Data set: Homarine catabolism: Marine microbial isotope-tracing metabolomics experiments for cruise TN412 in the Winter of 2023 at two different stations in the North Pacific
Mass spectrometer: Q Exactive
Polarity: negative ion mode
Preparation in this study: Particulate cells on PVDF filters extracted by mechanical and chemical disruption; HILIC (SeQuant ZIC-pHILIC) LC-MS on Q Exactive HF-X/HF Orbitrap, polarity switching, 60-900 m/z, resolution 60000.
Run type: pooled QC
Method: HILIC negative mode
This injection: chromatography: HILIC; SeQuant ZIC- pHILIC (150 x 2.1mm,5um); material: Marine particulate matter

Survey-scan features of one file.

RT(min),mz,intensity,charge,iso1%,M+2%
8.92,186.067,4.4e4,-,-,-
8.92,126.019,3.6e4,-,-,-
8.94,156.056,1.7e5,-,-,-
8.94,139.016,1.5e5,-,-,-
8.94,188.057,1.4e5,-,-,-
8.94,147.030,1.2e5,-,-,-
8.94,155.036,1.0e5,-,-,-
8.94,180.077,9.5e4,-,-,-
8.94,242.105,8.3e4,-,-,-
8.94,182.047,6.5e4,-,-,-
8.94,185.046,5.8e4,-,-,-
8.94,115.014,5.7e4,-,-,-
8.94,188.082,4.9e4,-,-,-
8.94,114.935,3.7e4,-,-,-
8.95,99.019,2.1e5,-,-,-
8.95,179.093,4.9e4,-,-,-
8.97,226.054,9.6e4,-,-,-
8.97,141.030,4.6e4,-,-,-
8.98,112.051,9.7e4,-,-,-
8.98,229.084,8.3e4,-,-,-
8.98,176.065,7.5e4,-,-,-
8.98,160.070,6.8e4,-,-,-
8.98,269.116,6.3e4,-,-,-
8.98,139.070,6.0e4,-,-,-
8.98,266.116,5.6e4,-,-,-
8.98,282.111,5.3e4,-,-,-
8.98,147.075,4.1e4,-,-,-
8.98,234.100,3.7e4,-,-,-
9.00,61.001,3.2e5,-,-,-
9.00,180.957,8.6e4,-,-,-
9.00,146.024,5.2e4,-,-,-
9.00,235.121,5.1e4,-,-,-
9.00,171.138,4.9e4,-,-,-
9.01,135.970,5.6e4,-,-,-
9.03,133.015,6.1e4,-,-,-
9.04,150.041,4.2e5,-,-,-
9.04,111.055,4.1e5,-,-,-
9.04,121.029,7.8e4,-,-,-
9.04,212.017,4.9e4,-,-,-
9.04,96.032,4.6e4,-,-,-
9.06,137.035,2.3e5,-,-,-
9.06,93.045,1.1e5,-,-,-
9.06,172.023,5.2e4,-,-,-
9.07,102.055,1.4e5,-,-,-
9.07,170.996,1.2e5,-,-,-
9.09,172.957,2.1e5,-,-,-
9.09,96.976,1.1e5,-,-,-
9.09,95.975,8.3e4,-,-,-
9.10,61.017,1.3e5,-,-,-
9.10,134.981,4.3e4,-,-,-
9.10,240.089,4.1e4,-,-,-
9.12,116.927,2.4e5,-,-,-
9.15,100.003,4.1e4,-,-,-
9.16,212.132,5.3e4,-,-,-
9.16,177.041,5.2e4,-,-,-
9.16,112.051,4.2e4,-,-,-
9.18,171.138,4.2e4,-,-,-
9.19,194.906,4.1e4,-,-,-
9.21,154.947,8.7e4,-,-,-
9.21,162.030,5.2e4,-,-,-
9.22,61.036,7.5e4,-,-,-
9.22,239.140,6.0e4,-,-,-
9.24,61.115,1.9e5,-,-,-
9.24,268.071,7.8e4,-,-,-
9.24,151.039,6.4e4,-,-,-
9.24,135.038,6.1e4,-,-,-
9.24,79.956,4.0e4,-,-,-
9.24,190.062,3.8e4,-,-,-
9.24,133.984,3.7e4,-,-,-
9.25,115.029,1.4e5,-,-,-
9.25,142.916,8.6e4,-,-,-
9.25,253.093,8.2e4,-,-,-
9.25,103.998,6.1e4,-,-,-
9.27,132.983,1.1e5,-,-,-
9.27,158.054,8.2e4,-,-,-
9.27,131.043,7.6e4,-,-,-
9.27,227.105,6.8e4,-,-,-
9.27,61.027,6.8e4,-,-,-
9.27,224.094,6.8e4,-,-,-
9.27,116.071,6.4e4,-,-,-
9.27,134.960,6.4e4,-,-,-
9.27,178.073,6.4e4,-,-,-
9.27,135.019,5.9e4,-,-,-
9.27,176.093,5.5e4,-,-,-
9.27,92.013,5.3e4,-,-,-
9.27,139.062,4.8e4,-,-,-
9.27,170.072,4.5e4,-,-,-
9.27,149.035,4.5e4,-,-,-
9.27,148.070,4.2e4,-,-,-
9.27,153.030,3.8e4,-,-,-
9.27,230.068,3.7e4,-,-,-
9.29,172.976,5.9e4,-,-,-
9.29,93.028,5.5e4,-,-,-
9.29,165.894,5.0e4,-,-,-
9.29,232.084,4.0e4,-,-,-
9.32,213.089,1.1e5,-,-,-
9.32,149.071,4.0e4,-,-,-
9.33,215.009,4.6e4,-,-,-
9.33,226.073,4.3e4,-,-,-
9.35,61.005,5.1e4,-,-,-
9.35,129.030,3.9e4,-,-,-
9.35,101.023,3.8e4,-,-,-
9.36,63.999,8.6e4,-,-,-
9.39,356.876,4.5e4,-,-,-
9.41,202.073,1.8e5,-,-,-
9.44,213.089,1.1e5,-,-,-
9.44,138.906,5.1e4,-,-,-
9.45,98.035,1.5e5,-,-,-
9.45,149.082,4.4e4,-,-,-
9.47,123.030,5.3e4,-,-,-
9.48,93.033,2.1e5,-,-,-
9.48,241.084,5.8e4,-,-,-
9.48,151.070,5.2e4,-,-,-
9.50,375.605,3.9e5,-,-,-
9.50,373.607,3.8e5,-,-,-
9.50,160.842,3.5e5,-,-,-
9.50,377.603,2.9e5,-,-,-
9.50,294.689,2.3e5,-,-,-
9.50,296.687,2.1e5,-,-,-
9.50,391.667,1.1e5,-,-,-
9.50,258.814,8.2e4,-,-,-
9.50,179.867,7.9e4,-,-,-
9.50,298.686,7.8e4,-,-,-
9.50,267.920,7.3e4,-,-,-
9.50,226.945,5.4e4,-,-,-
9.53,158.844,1.8e5,-,-,-
9.53,263.924,1.0e5,-,-,-
9.53,307.679,6.8e4,-,-,-
9.53,208.110,6.2e4,-,-,-
9.53,200.057,4.6e4,-,-,-
9.54,265.738,2.8e5,-,-,-
9.54,155.001,2.3e5,-,-,-
9.54,162.840,1.7e5,-,-,-
9.54,268.732,1.5e5,-,-,-
9.54,261.742,1.4e5,-,-,-
9.54,265.922,1.4e5,-,-,-
9.54,61.998,1.3e5,-,-,-
9.54,121.029,1.1e5,-,-,-
9.54,305.680,9.3e4,-,-,-
9.54,78.905,7.6e4,-,-,-
9.56,220.894,6.7e4,-,-,-
9.56,87.008,6.4e4,-,-,-
9.57,61.001,4.6e5,-,-,-
9.57,176.046,7.3e4,-,-,-
9.57,124.037,5.5e4,-,-,-
9.59,115.075,2.4e5,-,-,-
9.59,254.882,1.6e5,-,-,-
9.59,252.884,1.5e5,-,-,-
9.59,177.869,1.2e5,-,-,-
9.59,200.822,1.1e5,-,-,-
9.59,61.004,7.5e4,-,-,-
9.59,99.055,6.9e4,-,-,-
9.59,212.132,5.5e4,-,-,-
9.61,180.841,4.1e5,-,-,-
9.61,178.843,3.4e5,-,-,-
9.61,303.682,1.4e5,-,-,-
9.61,292.005,1.2e5,-,-,-
9.61,96.911,1.1e5,-,-,-
9.61,240.992,9.9e4,-,-,-
9.61,301.683,8.6e4,-,-,-
9.62,76.987,2.3e5,-,-,-
9.62,110.024,9.3e4,-,-,-
9.62,243.100,9.1e4,-,-,-
9.62,230.105,8.8e4,-,-,-
9.64,308.676,3.0e5,-,-,-
9.64,177.078,2.8e5,-,-,-
9.64,74.024,2.5e5,-,-,-
9.64,160.062,1.7e5,-,-,-
9.64,117.020,1.5e5,-,-,-
9.64,140.046,1.4e5,-,-,-
9.64,146.054,1.3e5,-,-,-
9.64,135.030,1.2e5,-,-,-
9.64,188.057,9.4e4,-,-,-
9.64,191.057,9.1e4,-,-,-
9.64,96.044,9.0e4,-,-,-
9.64,202.820,8.6e4,-,-,-
9.64,151.062,8.2e4,-,-,-
9.64,188.094,7.9e4,-,-,-
9.64,80.929,7.6e4,-,-,-
9.64,199.062,7.5e4,-,-,-
9.64,151.050,7.3e4,-,-,-
9.64,205.073,6.9e4,-,-,-
9.64,147.056,6.6e4,-,-,-
9.64,103.998,6.4e4,-,-,-
9.64,187.073,5.7e4,-,-,-
9.65,147.030,8.2e4,-,-,-
9.65,73.016,7.8e4,-,-,-
9.65,78.931,7.4e4,-,-,-
9.65,80.877,7.3e4,-,-,-
9.65,175.871,6.0e4,-,-,-
9.67,61.017,3.8e5,-,-,-
9.67,290.007,1.1e5,-,-,-
9.67,298.686,7.9e4,-,-,-
9.67,198.799,6.0e4,-,-,-
9.68,159.030,9.4e4,-,-,-
9.68,61.027,8.6e4,-,-,-
9.68,112.039,8.1e4,-,-,-
9.68,149.054,7.2e4,-,-,-
9.68,93.019,6.2e4,-,-,-
9.68,107.060,5.4e4,-,-,-
9.68,72.992,5.1e4,-,-,-
9.70,375.605,2.7e5,-,-,-
9.70,214.081,1.7e5,-,-,-
9.70,377.603,1.5e5,-,-,-
9.70,151.039,6.3e4,-,-,-
9.70,151.070,4.7e4,-,-,-
9.73,178.062,8.6e4,-,-,-
9.73,122.054,5.7e4,-,-,-
9.73,212.017,4.6e4,-,-,-
9.75,61.017,1.8e5,-,-,-
9.75,138.906,6.1e4,-,-,-
9.75,100.003,5.3e4,-,-,-
9.75,136.909,4.6e4,-,-,-
9.75,182.047,3.9e4,-,-,-
9.76,214.082,1.6e5,-,-,-
9.76,218.896,9.9e4,-,-,-
9.76,114.055,6.5e4,-,-,-
9.76,211.912,5.3e4,-,-,-
9.76,216.898,5.3e4,-,-,-
9.76,149.082,5.1e4,-,-,-
9.78,300.685,2.3e5,-,-,-
9.78,148.112,6.1e4,-,-,-
9.78,256.236,4.5e4,-,-,-
9.80,356.876,5.9e4,-,-,-
9.80,358.874,5.4e4,-,-,-
9.81,310.675,8.7e4,-,-,-
9.81,141.066,5.2e4,-,-,-
9.81,126.030,4.1e4,-,-,-
9.81,162.030,4.0e4,-,-,-
9.83,196.897,3.8e4,-,-,-
9.83,134.059,3.8e4,-,-,-
9.84,158.054,5.5e4,-,-,-
9.84,160.070,4.3e4,-,-,-
9.86,100.003,4.0e4,-,-,-
9.87,146.024,4.3e4,-,-,-
9.89,237.089,7.7e4,-,-,-
9.89,119.048,5.7e4,-,-,-
9.90,200.057,7.5e4,-,-,-
9.92,116.927,1.3e5,-,-,-
9.92,119.035,4.9e4,-,-,-
9.92,157.012,4.6e4,-,-,-
9.92,283.638,4.5e4,-,-,-
9.92,95.975,4.2e4,-,-,-
9.93,140.965,1.1e5,-,-,-
9.93,100.985,8.1e4,-,-,-
9.93,180.958,7.0e4,-,-,-
9.93,172.957,6.3e4,-,-,-
9.93,141.066,5.4e4,-,-,-
9.93,115.014,4.7e4,-,-,-
9.93,139.061,4.3e4,-,-,-
9.93,108.044,3.9e4,-,-,-
9.93,177.041,3.9e4,-,-,-
9.93,184.007,3.8e4,-,-,-
9.95,61.115,1.1e5,-,-,-
9.95,229.084,6.4e4,-,-,-
9.95,190.974,6.0e4,-,-,-
9.95,187.073,5.2e4,-,-,-
9.95,164.065,5.0e4,-,-,-
9.95,109.051,5.0e4,-,-,-
9.95,124.059,4.6e4,-,-,-
9.95,115.050,4.2e4,-,-,-
9.97,61.027,8.1e4,-,-,-
9.97,132.039,5.5e4,-,-,-
9.98,103.029,4.2e4,-,-,-
10.00,132.983,2.1e5,-,-,-
10.00,61.002,1.4e5,-,-,-
10.00,76.990,1.4e5,-,-,-
10.00,61.036,6.3e4,-,-,-
10.00,134.960,6.2e4,-,-,-
10.01,172.976,6.4e4,-,-,-
10.03,75.993,1.2e5,-,-,-
10.03,169.098,5.4e4,-,-,-
10.03,269.116,3.9e4,-,-,-
10.04,260.731,2.4e5,-,-,-
10.04,258.733,1.9e5,-,-,-
10.04,262.728,1.4e5,-,-,-
10.04,268.071,5.7e4,-,-,-
10.04,165.894,4.4e4,-,-,-
10.06,80.964,3.4e5,-,-,-
10.06,155.036,7.5e4,-,-,-
10.06,205.073,6.8e4,-,-,-
10.06,119.043,6.6e4,-,-,-
10.06,96.044,6.2e4,-,-,-
10.06,182.047,6.1e4,-,-,-
10.06,256.735,5.6e4,-,-,-
10.06,170.047,4.9e4,-,-,-
10.06,135.038,4.2e4,-,-,-
10.06,134.054,4.0e4,-,-,-
10.07,92.013,4.3e4,-,-,-
10.07,176.065,3.8e4,-,-,-
10.09,134.071,2.0e5,-,-,-
10.09,76.003,1.2e5,-,-,-
10.09,84.027,8.3e4,-,-,-
10.09,93.028,4.6e4,-,-,-
10.09,87.019,4.3e4,-,-,-
10.09,146.046,4.1e4,-,-,-
10.09,99.055,3.9e4,-,-,-
10.09,264.726,3.9e4,-,-,-
10.10,94.004,9.3e4,-,-,-
10.10,176.046,6.3e4,-,-,-
10.10,149.082,5.5e4,-,-,-
10.10,137.054,4.7e4,-,-,-
10.10,115.014,4.1e4,-,-,-
10.10,134.059,3.8e4,-,-,-
10.12,216.780,2.1e5,-,-,-
10.12,212.786,1.1e5,-,-,-
10.12,253.093,9.5e4,-,-,-
10.12,134.981,6.0e4,-,-,-
10.12,149.054,6.0e4,-,-,-
10.12,96.019,3.8e4,-,-,-
10.12,151.070,3.7e4,-,-,-
10.13,214.783,2.2e5,-,-,-
10.13,214.081,1.4e5,-,-,-
10.13,218.778,1.0e5,-,-,-
10.13,242.104,6.5e4,-,-,-
10.13,133.984,5.7e4,-,-,-
10.15,203.057,4.5e4,-,-,-
10.15,165.019,3.8e4,-,-,-
10.16,110.035,4.2e5,-,-,-
10.16,185.083,1.9e5,-,-,-
10.16,216.089,1.7e5,-,-,-
10.16,200.094,1.6e5,-,-,-
10.16,201.078,1.3e5,-,-,-
10.16,213.089,1.2e5,-,-,-
10.16,218.104,9.2e4,-,-,-
10.16,193.073,8.4e4,-,-,-
10.16,241.085,7.2e4,-,-,-
10.16,158.035,6.7e4,-,-,-
10.16,119.035,6.6e4,-,-,-
10.16,154.061,6.4e4,-,-,-
10.16,215.094,5.9e4,-,-,-
10.16,232.084,5.8e4,-,-,-
10.16,150.950,5.7e4,-,-,-
10.16,85.040,5.5e4,-,-,-
10.16,226.073,5.4e4,-,-,-
10.16,207.088,5.2e4,-,-,-
10.16,223.073,5.0e4,-,-,-
10.16,189.089,4.5e4,-,-,-
10.16,123.038,4.0e4,-,-,-
10.16,126.030,3.9e4,-,-,-
10.16,165.041,3.9e4,-,-,-
10.16,107.060,3.8e4,-,-,-
10.16,180.066,3.8e4,-,-,-
10.16,141.030,3.8e4,-,-,-
10.16,220.084,3.7e4,-,-,-
10.18,148.062,8.1e4,-,-,-
10.18,121.059,7.5e4,-,-,-
10.18,159.030,7.3e4,-,-,-
10.18,164.057,4.3e4,-,-,-
10.18,116.034,3.8e4,-,-,-
10.20,138.874,1.8e5,-,-,-
10.20,136.877,1.7e5,-,-,-
10.20,169.833,4.1e4,-,-,-
10.20,260.981,3.9e4,-,-,-
10.20,258.983,3.7e4,-,-,-
10.21,160.841,3.7e5,-,-,-
10.21,164.835,1.6e5,-,-,-
10.21,179.057,1.1e5,-,-,-
10.21,201.089,6.0e4,-,-,-
10.21,224.094,4.9e4,-,-,-
10.21,185.046,4.2e4,-,-,-
10.21,215.009,3.8e4,-,-,-
10.21,152.082,3.8e4,-,-,-
10.23,162.838,3.3e5,-,-,-
10.23,243.100,7.4e4,-,-,-
10.23,137.071,5.3e4,-,-,-
10.23,134.054,4.2e4,-,-,-
10.23,187.081,4.2e4,-,-,-
10.23,128.034,4.1e4,-,-,-
10.23,74.961,4.1e4,-,-,-
10.24,168.836,3.5e5,-,-,-
10.24,61.017,2.0e5,-,-,-
10.24,61.036,5.0e4,-,-,-
10.24,101.023,4.4e4,-,-,-
10.26,136.891,1.6e5,-,-,-
10.26,215.033,1.5e5,-,-,-
10.26,182.929,1.4e5,-,-,-
10.26,168.916,7.4e4,-,-,-
10.26,170.913,6.4e4,-,-,-
10.26,184.927,5.7e4,-,-,-
10.27,174.828,1.5e5,-,-,-
10.29,140.872,5.5e4,-,-,-
10.29,148.112,3.9e4,-,-,-
10.30,217.030,3.9e4,-,-,-
10.32,176.825,5.2e4,-,-,-
10.33,187.097,1.5e5,-,-,-
10.33,61.005,4.4e4,-,-,-
10.33,256.237,3.7e4,-,-,-
10.35,71.013,5.2e4,-,-,-
10.35,232.925,4.9e4,-,-,-
10.35,214.859,4.7e4,-,-,-
10.37,155.001,4.5e5,-,-,-
10.37,244.083,3.5e5,1,10,-
10.37,208.934,2.7e5,-,-,-
10.37,312.909,7.4e4,-,-,-
10.37,135.894,5.7e4,-,-,-
10.37,208.843,5.5e4,-,-,-
10.37,204.848,4.6e4,-,-,-
10.38,172.829,3.2e5,-,-,-
10.38,174.839,2.4e5,1,13,52
